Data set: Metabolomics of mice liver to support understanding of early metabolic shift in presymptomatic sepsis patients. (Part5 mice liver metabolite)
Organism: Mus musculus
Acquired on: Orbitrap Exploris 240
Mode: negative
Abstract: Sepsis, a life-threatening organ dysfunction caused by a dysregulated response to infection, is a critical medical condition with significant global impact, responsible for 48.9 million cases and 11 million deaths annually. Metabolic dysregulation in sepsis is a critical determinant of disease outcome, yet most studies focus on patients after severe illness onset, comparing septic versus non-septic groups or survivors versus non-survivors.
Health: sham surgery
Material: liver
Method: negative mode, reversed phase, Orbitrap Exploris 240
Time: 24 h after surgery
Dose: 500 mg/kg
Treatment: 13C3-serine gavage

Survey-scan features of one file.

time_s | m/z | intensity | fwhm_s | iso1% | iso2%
284 | 143.035 | 6.7e4 | 3 | - | -
284 | 168.836 | 6.6e4 | 25 | - | -
284 | 99.045 | 6.5e4 | 3 | - | -
284 | 260.971 | 4.9e4 | 3 | - | -
284 | 287.907 | 4.7e4 | 3 | - | -
285 | 376.057 | 3.0e5 | 3 | 16 | -
285 | 357.997 | 2.8e5 | 2 | - | -
285 | 187.109 | 2.0e5 | 2 | - | -
285 | 249.091 | 1.8e5 | 3 | - | -
285 | 128.878 | 1.7e5 | 25 | - | -
285 | 187.861 | 1.5e5 | 24 | - | -
285 | 331.060 | 1.3e5 | 2 | - | -
285 | 189.858 | 9.7e4 | 17 | - | -
285 | 368.025 | 8.9e4 | 2 | - | -
285 | 316.152 | 7.2e4 | 4 | - | -
285 | 333.060 | 7.1e4 | 3 | - | -
285 | 359.994 | 4.5e4 | 2 | - | -
286 | 170.871 | 2.3e5 | 24 | - | -
286 | 183.848 | 1.5e5 | 17 | - | -
286 | 185.845 | 1.0e5 | 16 | - | -
286 | 134.988 | 9.2e4 | 53 | - | -
286 | 240.855 | 6.7e4 | 16 | - | -
286 | 238.858 | 1.2e5 | 17 | - | -
288 | 301.131 | 1.9e5 | 3 | 33 | -
288 | 231.099 | 7.3e4 | 3 | - | -
288 | 274.141 | 6.8e4 | 3 | - | -
289 | 320.065 | 1.4e5 | 3 | - | -
289 | 461.909 | 9.5e4 | 3 | - | -
289 | 436.969 | 7.7e4 | 3 | - | -
289 | 482.790 | 4.7e4 | 25 | - | -
290 | 89.024 | 3.4e5 | 6 | - | -
290 | 286.189 | 2.9e5 | 3 | 15 | -
290 | 275.880 | 5.9e4 | 24 | - | -
291 | 180.900 | 2.6e5 | 25 | - | -
291 | 136.910 | 2.4e5 | 25 | - | -
291 | 248.887 | 8.4e4 | 17 | - | -
291 | 197.890 | 7.7e4 | 23 | - | -
291 | 193.877 | 7.5e4 | 18 | - | -
291 | 153.900 | 7.2e4 | 18 | - | -
291 | 328.828 | 4.8e4 | 23 | - | -
291 | 141.868 | 4.7e4 | 24 | - | -
291 | 308.864 | 4.6e4 | 26 | - | -
291 | 207.919 | 4.5e4 | 18 | - | -
291 | 126.881 | 2.5e5 | 25 | - | -
291 | 336.859 | 2.4e5 | 25 | - | -
291 | 326.830 | 1.2e5 | 23 | - | -
291 | 309.109 | 9.5e4 | 3 | - | -
291 | 277.087 | 8.0e4 | 4 | - | -
291 | 182.897 | 8.0e4 | 24 | - | -
292 | 384.098 | 7.6e4 | 3 | - | -
293 | 345.178 | 8.4e4 | 3 | - | -
293 | 338.859 | 7.0e4 | 25 | - | -
293 | 304.151 | 5.3e4 | 4 | - | -
293 | 161.850 | 1.3e5 | 11 | - | -
293 | 223.902 | 7.8e4 | 23 | - | -
293 | 179.936 | 7.4e4 | 25 | - | -
293 | 133.907 | 7.0e4 | 23 | - | -
293 | 153.913 | 6.3e4 | 23 | - | -
293 | 123.878 | 5.8e4 | 15 | - | -
293 | 303.913 | 5.5e4 | 17 | - | -
293 | 91.912 | 4.8e4 | 23 | - | -
293 | 207.976 | 4.5e4 | 49 | - | -
294 | 197.902 | 2.5e5 | 23 | - | -
294 | 211.918 | 1.5e5 | 16 | - | -
294 | 307.856 | 1.4e5 | 25 | - | -
294 | 123.902 | 1.3e5 | 23 | - | -
294 | 376.067 | 9.6e4 | 3 | - | -
294 | 231.871 | 8.4e4 | 24 | - | -
294 | 465.787 | 8.3e4 | 24 | - | -
294 | 187.873 | 7.6e4 | 23 | - | -
294 | 248.904 | 6.9e4 | 17 | - | -
294 | 293.885 | 6.8e4 | 15 | - | -
294 | 315.167 | 5.4e4 | 3 | - | -
294 | 656.716 | 5.2e4 | 15 | 27 | -
294 | 252.916 | 4.6e4 | 17 | - | -
295 | 511.793 | 1.0e5 | 24 | 24 | -
295 | 236.930 | 8.1e4 | 25 | - | -
295 | 167.928 | 7.8e4 | 16 | - | -
295 | 143.935 | 7.5e4 | 25 | - | -
295 | 453.786 | 5.2e4 | 26 | - | -
295 | 162.042 | 9.7e4 | 3 | - | -
295 | 387.225 | 5.0e4 | 5 | - | -
296 | 263.044 | 2.7e5 | 3 | - | -
296 | 273.073 | 2.2e5 | 3 | - | -
296 | 387.909 | 1.6e5 | 3 | - | -
296 | 389.906 | 1.4e5 | 3 | - | -
296 | 197.808 | 8.7e4 | 21 | - | -
296 | 429.949 | 8.4e4 | 3 | - | -
296 | 374.939 | 7.9e4 | 3 | - | -
296 | 265.041 | 7.0e4 | 3 | - | -
296 | 355.926 | 6.6e4 | 3 | - | -
296 | 343.036 | 5.9e4 | 3 | - | -
296 | 144.923 | 5.9e4 | 16 | - | -
296 | 439.977 | 4.6e4 | 3 | - | -
296 | 213.915 | 4.6e4 | 23 | - | -
297 | 251.104 | 1.8e5 | 3 | - | -
298 | 205.840 | 3.4e5 | 13 | - | -
298 | 163.847 | 1.4e5 | 11 | - | -
298 | 170.833 | 1.1e5 | 25 | - | -
298 | 209.834 | 1.1e5 | 15 | - | -
298 | 255.822 | 1.0e5 | 22 | - | -
298 | 257.819 | 9.3e4 | 21 | - | -
298 | 199.899 | 9.0e4 | 24 | - | -
298 | 129.867 | 9.0e4 | 17 | - | -
298 | 238.875 | 8.8e4 | 17 | - | -
298 | 195.811 | 7.7e4 | 13 | - | -
298 | 148.879 | 6.7e4 | 13 | - | -
298 | 213.873 | 6.3e4 | 16 | - | -
298 | 265.851 | 6.0e4 | 14 | - | -
298 | 228.846 | 5.8e4 | 13 | - | -
298 | 230.843 | 5.5e4 | 10 | - | -
298 | 189.870 | 5.3e4 | 23 | - | -
298 | 219.078 | 5.3e4 | 3 | - | -
298 | 199.805 | 5.1e4 | 17 | - | -
298 | 165.844 | 5.0e4 | 10 | - | -
298 | 201.889 | 4.6e4 | 13 | - | -
298 | 265.890 | 4.5e4 | 13 | - | -
298 | 229.902 | 4.5e4 | 13 | - | -
298 | 229.874 | 2.6e5 | 24 | - | -
298 | 219.845 | 2.4e5 | 23 | - | -
298 | 221.843 | 1.6e5 | 23 | - | -
300 | 476.094 | 2.6e5 | 3 | 33 | -
300 | 239.903 | 1.6e5 | 25 | - | -
300 | 383.114 | 8.7e4 | 3 | - | -
300 | 327.987 | 2.8e5 | 3 | - | -
300 | 338.015 | 1.7e5 | 3 | - | -
300 | 300.042 | 1.2e5 | 3 | - | -
300 | 301.049 | 9.7e4 | 3 | - | -
300 | 289.104 | 8.5e4 | 3 | - | -
300 | 290.013 | 7.6e4 | 3 | - | -
300 | 291.021 | 5.5e4 | 3 | - | -
300 | 163.929 | 5.2e4 | 5 | - | -
301 | 286.189 | 3.3e5 | 3 | - | -
301 | 172.868 | 1.5e5 | 24 | - | -
302 | 245.097 | 9.5e4 | 3 | - | -
302 | 429.126 | 8.6e4 | 3 | - | -
302 | 348.018 | 1.0e5 | 2 | - | -
302 | 358.047 | 6.1e4 | 3 | - | -
302 | 359.055 | 5.1e4 | 3 | - | -
302 | 395.932 | 4.6e4 | 4 | - | -
303 | 270.084 | 3.3e5 | 3 | - | -
303 | 589.074 | 3.0e5 | 3 | - | -
303 | 649.148 | 2.4e5 | 2 | 22 | -
303 | 135.032 | 2.3e5 | 3 | - | -
303 | 162.982 | 2.1e5 | 4 | - | -
303 | 557.137 | 2.1e5 | 3 | 26 | -
303 | 635.080 | 1.9e5 | 3 | - | -
303 | 326.057 | 1.7e5 | 3 | - | -
303 | 335.061 | 1.6e5 | 3 | - | -
303 | 271.087 | 1.3e5 | 3 | - | -
303 | 431.064 | 1.3e5 | 3 | - | -
303 | 188.941 | 1.2e5 | 7 | 24 | -
303 | 408.001 | 1.2e5 | 3 | - | -
303 | 366.998 | 1.1e5 | 4 | - | -
303 | 205.035 | 1.0e5 | 3 | - | -
303 | 383.043 | 8.6e4 | 3 | - | -
303 | 229.937 | 7.1e4 | 5 | - | -
303 | 157.931 | 7.0e4 | 5 | - | -
303 | 143.952 | 6.9e4 | 4 | - | -
303 | 135.029 | 6.7e4 | 3 | - | -
303 | 637.081 | 6.1e4 | 2 | - | -
303 | 66.769 | 6.1e4 | 2 | - | -
303 | 397.032 | 5.7e4 | 3 | - | -
303 | 387.225 | 5.5e4 | 2 | - | -
303 | 191.020 | 5.2e4 | 4 | - | -
303 | 385.080 | 4.7e4 | 2 | - | -
303 | 186.934 | 4.6e4 | 3 | - | -
303 | 274.141 | 4.5e4 | 3 | - | -
304 | 145.051 | 2.5e5 | 3 | - | -
304 | 588.066 | 1.6e5 | 3 | - | -
304 | 735.005 | 7.6e4 | 3 | - | -
304 | 512.929 | 7.2e4 | 4 | - | -
304 | 427.915 | 7.7e4 | 5 | - | -
304 | 459.997 | 6.9e4 | 3 | - | -
304 | 429.912 | 6.4e4 | 5 | - | -
304 | 415.231 | 5.7e4 | 3 | - | -
304 | 484.937 | 4.9e4 | 3 | - | -
305 | 401.967 | 2.3e5 | 4 | 26 | 32
305 | 272.162 | 1.5e5 | 3 | - | -
306 | 625.161 | 2.3e5 | 3 | 48 | -
306 | 627.168 | 1.6e5 | 3 | 64 | -
306 | 421.209 | 5.6e4 | 3 | - | -
306 | 267.099 | 2.8e5 | 3 | - | -
306 | 220.065 | 1.8e5 | 3 | - | -
306 | 143.035 | 8.3e4 | 3 | - | -
306 | 345.178 | 6.5e4 | 3 | - | -
307 | 329.183 | 2.0e5 | 3 | - | -
307 | 311.974 | 1.4e5 | 2 | - | -
307 | 282.085 | 9.5e4 | 3 | - | -
307 | 197.808 | 8.5e4 | 14 | - | -
307 | 195.811 | 6.3e4 | 14 | - | -
307 | 227.905 | 5.9e4 | 5 | - | -
307 | 199.805 | 4.8e4 | 14 | - | -
307 | 293.885 | 4.8e4 | 15 | - | -
308 | 325.990 | 3.3e5 | 3 | - | -
308 | 327.987 | 1.7e5 | 3 | - | -
308 | 330.167 | 1.6e5 | 3 | - | -
308 | 432.124 | 1.6e5 | 3 | - | -
308 | 332.032 | 1.1e5 | 3 | - | -
308 | 338.015 | 1.1e5 | 3 | - | -
